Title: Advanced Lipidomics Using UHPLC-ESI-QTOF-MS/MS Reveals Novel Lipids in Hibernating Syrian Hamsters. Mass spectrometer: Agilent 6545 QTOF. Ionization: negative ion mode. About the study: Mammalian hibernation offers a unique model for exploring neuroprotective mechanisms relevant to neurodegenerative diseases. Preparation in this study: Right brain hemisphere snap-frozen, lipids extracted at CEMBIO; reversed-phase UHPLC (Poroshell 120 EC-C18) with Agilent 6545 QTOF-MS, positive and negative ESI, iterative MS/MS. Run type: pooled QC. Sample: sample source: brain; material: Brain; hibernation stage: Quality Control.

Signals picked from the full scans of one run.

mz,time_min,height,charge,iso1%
1445.944,12.32,8.9e2,-,-
513.290,12.32,7.5e2,-,-
696.605,12.33,4.8e3,-,-
752.675,12.33,4.0e3,1,48
774.622,12.33,3.2e3,-,-
1030.783,12.33,1.8e3,1,69
728.628,12.33,1.6e3,-,-
660.628,12.33,1.1e3,-,-
625.571,12.33,8.8e2,-,-
974.606,12.33,8.5e2,-,-
729.634,12.33,4.0e3,1,45
702.614,12.33,2.6e3,1,51
780.635,12.33,2.4e3,1,47
734.664,12.33,2.3e3,1,61
1032.797,12.33,2.0e3,1,68
727.618,12.33,1.6e3,-,-
341.268,12.33,1.1e3,-,-
737.631,12.33,9.2e2,-,-
670.590,12.34,3.6e3,1,57
748.606,12.34,2.9e3,1,52
1471.960,12.34,2.8e3,1,86
779.635,12.34,2.0e3,-,-
664.623,12.34,1.9e3,1,64
652.606,12.34,1.5e3,-,-
700.601,12.34,1.4e3,-,-
759.644,12.34,1.4e3,-,-
338.238,12.34,1.1e3,-,-
634.614,12.34,9.9e2,-,-
1493.944,12.35,1.7e3,1,102
732.626,12.35,1.6e3,1,43
982.782,12.35,1.3e3,-,-
842.707,12.35,1.2e3,-,-
1006.783,12.35,1.2e3,1,69
871.688,12.35,1.2e3,-,-
1012.772,12.35,9.5e2,-,-
678.639,12.35,9.2e2,-,-
239.127,12.35,8.0e2,-,-
866.623,12.36,5.8e3,1,56
293.176,12.36,5.0e3,-,-
892.639,12.36,3.2e3,1,71
1008.798,12.36,2.6e3,1,66
1519.959,12.36,1.9e3,1,79
875.717,12.36,1.6e3,1,53
1030.628,12.36,1.5e3,1,73
814.633,12.36,1.1e3,1,63
701.602,12.36,1.0e3,-,-
1112.632,12.36,7.7e2,-,-
948.625,12.37,2.9e3,1,65
854.707,12.37,2.7e3,1,54
1497.976,12.37,2.7e3,1,98
607.553,12.37,1.5e3,-,-
1421.946,12.37,1.4e3,1,109
621.581,12.37,1.4e3,1,49
1056.641,12.37,1.1e3,-,-
758.608,12.37,1.0e3,-,-
242.965,12.37,1.0e3,-,-
891.694,12.37,9.5e2,-,-
1443.928,12.37,9.5e2,1,102
1038.787,12.37,7.8e2,-,-
974.640,12.38,1.6e3,1,66
1040.801,12.38,1.5e3,1,69
1016.804,12.38,3.2e3,1,72
1042.817,12.38,2.0e3,1,62
1447.963,12.39,3.2e3,1,95
639.556,12.39,2.9e3,1,37
424.423,12.39,2.8e3,1,23
1469.944,12.39,2.1e3,1,85
641.527,12.40,4.2e3,1,50
810.582,12.40,8.1e2,-,-
309.278,12.41,3.4e3,1,24
694.481,12.41,1.2e3,1,51
399.310,12.41,1.1e3,-,-
221.153,12.41,8.9e2,-,-
1495.959,12.42,1.4e3,1,102
858.621,12.42,9.6e2,-,-
194.081,12.42,8.3e2,-,-
659.537,12.43,3.1e3,1,41
1473.975,12.43,2.1e3,1,96
772.656,12.43,1.2e3,-,-
799.676,12.43,7.8e2,-,-
1523.993,12.43,1.5e3,1,76
796.702,12.43,1.4e3,-,-
389.290,12.43,1.1e3,-,-
1545.976,12.43,8.4e2,-,-
1423.958,12.43,8.1e2,1,99
711.570,12.44,1.7e3,1,58
1056.800,12.44,1.5e3,1,84
443.257,12.44,1.2e3,-,-
723.667,12.44,8.9e2,-,-
1015.791,12.44,8.7e2,-,-
505.497,12.44,8.4e2,-,-
693.560,12.45,1.2e3,-,-
699.626,12.45,9.9e2,-,-
696.649,12.46,4.8e3,1,51
692.655,12.46,3.1e3,1,47
766.691,12.46,1.5e3,1,62
789.626,12.46,1.1e3,-,-
892.604,12.46,8.2e2,-,-
738.653,12.47,1.3e3,1,57
1080.820,12.47,1.2e3,1,56
964.772,12.47,1.0e3,-,-
761.627,12.47,9.1e2,-,-
742.651,12.47,8.5e2,-,-
769.669,12.47,8.2e2,-,-
666.639,12.48,5.7e3,1,49
1018.819,12.48,3.2e3,1,70
719.590,12.48,2.1e3,-,-
990.788,12.48,2.0e3,1,66
794.656,12.48,1.9e3,1,36
456.280,12.48,1.3e3,-,-
889.698,12.48,1.1e3,-,-
730.627,12.48,7.6e2,-,-
510.350,12.48,7.5e2,-,-
746.640,12.48,2.5e3,1,48
185.154,12.48,1.5e3,-,-
824.657,12.48,1.4e3,1,64
702.614,12.48,1.2e3,-,-
770.685,12.48,1.2e3,1,59
799.643,12.48,8.0e2,-,-
684.604,12.49,5.6e3,1,50
740.676,12.49,4.8e3,1,48
762.622,12.49,4.1e3,1,43
885.702,12.49,3.2e3,1,51
743.650,12.49,1.9e3,1,70
773.660,12.49,1.7e3,1,70
648.629,12.49,1.6e3,1,53
861.661,12.49,1.1e3,1,87
808.610,12.49,9.1e2,-,-
859.686,12.50,2.8e3,1,48
1499.993,12.50,2.8e3,1,101
1521.975,12.50,1.7e3,1,107
481.489,12.50,1.4e3,-,-
828.648,12.50,1.4e3,1,71
716.629,12.50,1.1e3,-,-
888.699,12.50,7.5e2,-,-
877.671,12.51,1.9e3,1,69
798.637,12.51,1.7e3,-,-
910.652,12.51,9.3e2,-,-
1032.798,12.52,1.6e3,1,72
633.457,12.52,9.8e2,-,-
305.056,12.53,7.9e2,-,-
389.275,12.53,1.8e3,-,-
471.280,12.53,1.2e3,-,-
1449.978,12.54,3.4e3,1,88
455.277,12.54,3.0e3,-,-
705.602,12.54,2.6e3,1,43
482.297,12.54,2.1e3,-,-
1471.959,12.54,2.1e3,1,92
679.587,12.54,1.5e3,-,-
294.179,12.54,1.1e3,-,-
635.597,12.54,9.9e2,1,55
743.619,12.55,2.9e3,1,65
341.200,12.55,8.5e2,-,-
1475.993,12.56,3.0e3,1,95
1497.975,12.56,2.0e3,1,95
501.269,12.56,8.5e2,-,-
1399.961,12.57,1.5e3,1,88
583.545,12.57,1.1e3,-,-
749.630,12.58,1.5e3,1,63
1421.945,12.58,1.2e3,1,80
809.580,12.58,1.2e3,-,-
697.599,12.58,1.1e3,-,-
313.166,12.58,9.7e2,-,-
523.331,12.58,9.0e2,-,-
699.570,12.58,8.5e2,-,-
720.593,12.58,8.4e2,-,-
255.196,12.58,7.7e2,-,-
723.613,12.59,3.6e3,1,56
1425.978,12.59,2.5e3,1,96
1447.960,12.59,1.7e3,1,76
779.590,12.60,6.0e3,-,-
930.715,12.60,1.7e3,1,50
1012.718,12.60,8.4e2,-,-
780.707,12.61,2.3e3,1,50
713.641,12.61,1.7e3,1,65
807.670,12.62,2.4e3,-,-
1451.993,12.62,2.3e3,1,90
353.202,12.62,1.3e3,-,-
1474.979,12.62,1.1e3,-,-
783.683,12.62,1.1e3,1,71
756.661,12.62,1.0e3,-,-
1006.825,12.62,9.6e2,1,62
764.638,12.62,7.7e2,-,-
808.670,12.63,2.1e3,1,44
743.649,12.63,1.0e3,1,44
787.677,12.63,1.0e3,-,-
692.655,12.63,8.8e2,-,-
686.620,12.63,8.3e2,-,-
730.645,12.63,2.0e3,1,54
680.655,12.63,1.9e3,1,47
760.655,12.63,1.3e3,-,-
728.632,12.63,7.6e2,-,-
753.678,12.63,7.6e2,-,-
470.277,12.64,3.0e3,-,-
757.667,12.64,2.7e3,1,54
722.665,12.64,2.5e3,1,51
1502.008,12.64,1.5e3,1,81
812.653,12.64,1.4e3,-,-
1523.992,12.64,9.6e2,1,86
838.671,12.64,7.9e2,-,-
1047.854,12.68,9.9e2,-,-
101.001,12.68,8.8e2,-,-
1020.835,12.68,4.8e3,1,60
309.279,12.68,1.0e3,-,-
389.288,12.68,8.7e2,-,-
994.819,12.69,4.1e3,1,60
695.574,12.69,2.6e3,1,50
821.686,12.69,1.6e3,-,-
992.805,12.69,1.2e3,1,73
1018.819,12.69,1.1e3,1,67
966.787,12.69,8.4e2,-,-
669.558,12.70,4.0e3,1,40
337.310,12.70,7.5e2,-,-
790.629,12.71,8.2e2,-,-
649.612,12.71,8.1e2,1,58
745.634,12.72,1.6e3,-,-
299.257,12.72,1.1e3,-,-
1478.008,12.73,2.3e3,1,79
713.584,12.73,2.0e3,1,46
1499.991,12.73,1.4e3,1,92
224.023,12.73,7.4e2,-,-
711.614,12.73,3.7e3,1,50
763.644,12.73,3.6e3,1,58
839.024,12.75,7.5e2,-,-
829.583,12.77,4.3e3,-,-
1449.976,12.77,2.4e3,1,93
450.330,12.77,1.9e3,-,-
1427.994,12.78,3.5e3,1,94
794.723,12.78,1.4e3,-,-
1531.977,12.78,9.5e2,1,82
720.687,12.78,8.6e2,-,-
772.683,12.78,7.6e2,-,-
724.681,12.78,3.8e3,1,51
774.673,12.78,1.8e3,-,-
801.692,12.78,1.5e3,1,63
798.716,12.78,1.2e3,-,-
822.688,12.78,1.2e3,-,-
758.669,12.78,7.7e2,-,-
768.707,12.79,4.3e3,1,51
1454.009,12.79,3.6e3,1,87
483.305,12.79,9.8e2,-,-
694.671,12.80,2.4e3,1,53
1475.992,12.80,2.1e3,1,97
771.683,12.80,1.4e3,-,-
744.661,12.80,1.2e3,1,53
1557.993,12.80,8.3e2,1,79
890.701,12.81,4.2e3,1,57
872.635,12.81,8.3e2,-,-
412.277,12.81,8.2e2,-,-
739.654,12.81,7.7e2,-,-
713.639,12.81,7.7e2,-,-
736.681,12.82,2.0e3,1,59
457.275,12.83,1.6e3,-,-
934.786,12.83,8.8e2,-,-
733.634,12.85,2.0e3,1,41
582.369,12.85,9.0e2,-,-
305.056,12.85,8.7e2,-,-
707.619,12.86,1.4e3,1,56
753.566,12.87,1.7e3,-,-
835.702,12.87,1.3e3,-,-
1060.874,12.88,9.3e2,1,84
725.630,12.88,7.5e2,-,-
1034.859,12.90,1.2e3,1,68
611.275,12.90,9.9e2,-,-
446.966,12.90,7.8e2,-,-
751.644,12.91,1.5e3,1,56
1048.867,12.93,1.3e3,1,78
317.019,12.93,9.3e2,-,-
940.952,12.93,8.7e2,-,-
397.225,12.93,8.2e2,-,-
811.714,12.93,7.8e2,-,-
808.738,12.93,1.7e3,1,65
1022.850,12.93,9.3e2,1,91
591.023,12.93,8.1e2,-,-
1062.017,12.94,1.4e3,-,-
714.650,12.94,7.7e2,-,-
199.096,12.94,7.4e2,-,-
741.672,12.95,1.7e3,1,40
752.569,12.95,1.7e3,-,-
753.715,12.95,1.1e3,-,-
785.697,12.96,2.4e3,1,70
758.678,12.96,1.7e3,1,67
722.699,12.96,1.2e3,1,52
720.588,12.96,7.9e2,-,-
836.702,12.97,1.2e3,1,48
750.697,12.98,9.3e2,1,57
313.237,12.98,8.6e2,-,-
195.024,12.98,7.5e2,-,-
1456.025,12.99,3.3e3,1,83
1478.006,12.99,2.3e3,1,89
1560.009,12.99,9.5e2,1,65
451.328,12.99,9.1e2,-,-
1430.007,12.99,8.0e2,1,84
876.812,13.00,1.2e3,1,72
139.005,13.00,9.6e2,-,-
470.301,13.01,1.0e3,-,-
751.567,13.02,2.6e3,-,-
747.650,13.02,2.4e3,1,63
860.769,13.02,1.2e3,1,59
721.634,13.03,4.3e3,1,46
886.785,13.03,7.9e2,1,66
381.232,13.03,7.6e2,-,-
697.589,13.03,7.6e2,-,-
849.717,13.04,8.5e2,-,-
118.040,13.05,8.8e2,-,-
605.022,13.08,1.4e3,-,-
765.660,13.09,2.1e3,1,52
739.644,13.09,1.4e3,1,62
786.991,13.09,7.5e2,-,-
521.529,13.10,4.6e3,1,41
864.801,13.10,7.5e2,1,72
755.687,13.12,9.7e2,-,-
729.674,13.12,8.7e2,-,-
181.009,13.12,8.5e2,-,-
940.952,13.12,8.0e2,-,-
752.712,13.13,4.1e3,1,47
605.022,13.13,1.4e3,-,-
799.713,13.13,1.2e3,1,57
169.086,13.13,8.0e2,-,-
796.738,13.14,3.9e3,1,52
772.693,13.14,8.2e2,1,65
1036.876,13.14,7.8e2,-,-
186.113,13.14,7.6e2,-,-
764.712,13.16,1.6e3,1,50
446.963,13.16,9.6e2,-,-
1088.905,13.17,2.4e3,1,72
1125.887,13.17,7.5e2,1,77
633.018,13.18,2.4e3,-,-
483.303,13.18,8.5e2,-,-
1062.890,13.20,1.6e3,1,68
169.085,13.21,9.6e2,-,-
695.545,13.23,7.5e2,-,-
877.797,13.24,1.7e3,-,-
331.035,13.24,9.9e2,-,-
199.169,13.25,1.4e3,-,-
861.676,13.26,2.6e3,1,81
1024.040,13.28,2.4e3,-,-
878.807,13.28,1.2e3,-,-
113.022,13.29,1.8e3,-,-
776.962,13.29,8.8e2,-,-
255.196,13.29,7.8e2,-,-
753.661,13.30,7.6e2,-,-
766.728,13.31,5.7e3,1,52
186.112,13.31,8.5e2,-,-
810.754,13.32,5.9e3,1,51
271.226,13.32,1.3e3,-,-
536.548,13.32,1.3e3,-,-
742.682,13.32,8.0e2,-,-
199.006,13.32,7.7e2,-,-
862.785,13.33,2.1e3,1,72
813.729,13.33,1.5e3,1,64
769.702,13.33,1.3e3,1,52
785.665,13.33,1.3e3,1,50
786.709,13.33,1.2e3,1,49
778.728,13.33,8.1e2,-,-
865.757,13.33,7.7e2,-,-
535.545,13.34,3.3e3,-,-
888.801,13.35,2.2e3,1,63
891.776,13.35,7.5e2,-,-
605.040,13.36,9.1e2,-,-
904.843,13.38,2.2e3,1,56
1064.909,13.38,9.8e2,1,68
305.055,13.45,9.2e2,-,-
940.953,13.45,7.9e2,-,-
489.189,13.46,1.1e3,-,-
882.980,13.47,8.1e2,-,-
892.832,13.48,1.2e3,1,63
121.028,13.48,1.8e3,-,-
304.046,13.48,1.3e3,-,-
519.347,13.48,1.2e3,-,-
767.677,13.48,8.1e2,-,-
1004.025,13.50,1.0e3,-,-
746.975,13.50,7.8e2,-,-
117.018,13.50,7.6e2,-,-
705.676,13.50,7.4e2,-,-
481.024,13.51,1.1e3,-,-
780.743,13.53,2.8e3,1,52
183.101,13.53,2.0e3,-,-
483.306,13.53,7.9e2,-,-
783.720,13.53,7.7e2,-,-
824.769,13.53,2.0e3,1,50
470.300,13.53,1.0e3,-,-
1090.922,13.55,8.3e2,1,57
792.743,13.56,1.5e3,1,62
888.801,13.56,9.2e2,1,72
550.563,13.57,8.9e2,-,-
549.560,13.59,1.9e3,-,-
185.117,13.59,8.2e2,-,-
101.060,13.60,1.0e3,-,-
905.828,13.62,2.2e3,-,-
305.056,13.62,1.0e3,-,-
582.369,13.62,8.8e2,-,-
482.297,13.63,1.4e3,-,-
906.839,13.64,1.8e3,1,50
419.238,13.66,1.7e3,-,-
119.946,13.66,1.0e3,-,-
401.018,13.71,7.7e2,-,-
794.759,13.73,3.8e3,1,68
797.734,13.73,9.2e2,-,-
838.785,13.74,2.1e3,1,58
